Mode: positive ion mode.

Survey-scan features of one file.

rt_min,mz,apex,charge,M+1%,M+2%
14.07,872.545,1.0e2,-,-,-
14.07,629.448,9.1e1,-,-,-
14.07,822.484,8.9e1,-,-,-
14.07,659.365,7.8e1,-,-,-
14.07,726.444,6.9e1,-,-,-
14.07,784.466,6.6e1,-,-,-
14.07,888.956,6.2e1,1,74,-
14.07,349.140,5.9e1,-,-,-
14.08,823.931,1.6e2,2,110,-
14.08,896.533,1.5e2,-,-,-
14.08,895.532,1.4e2,-,-,-
14.08,845.440,1.1e2,-,-,-
14.08,856.524,1.1e2,-,-,-
14.08,775.424,9.6e1,-,-,-
14.08,697.308,9.4e1,-,-,-
14.08,897.415,8.9e1,-,-,-
14.08,882.564,7.6e1,-,-,-
14.08,868.556,6.4e1,-,-,-
14.08,739.325,5.5e1,-,-,-
14.08,886.552,5.4e1,-,-,-
14.09,859.507,1.9e2,-,-,-
14.09,820.464,1.4e2,-,-,-
14.09,919.467,1.4e2,-,-,-
14.09,786.466,1.1e2,-,-,-
14.09,503.347,9.8e1,-,-,-
14.09,655.440,9.6e1,-,-,-
14.10,609.440,2.2e2,-,-,-
14.10,863.482,1.3e2,1,51,-
14.10,816.936,1.2e2,1,50,-
14.10,791.412,1.0e2,-,-,-
14.10,697.300,8.7e1,-,-,-
14.10,499.223,7.7e1,-,-,-
14.10,854.538,7.3e1,-,-,-
14.10,795.457,7.1e1,-,-,-
14.10,712.431,6.6e1,-,-,-
14.10,979.479,6.5e1,-,-,-
14.10,993.548,5.6e1,-,-,-
14.10,823.434,2.1e2,-,-,-
14.10,489.345,1.9e2,-,-,-
14.10,673.427,1.5e2,-,-,-
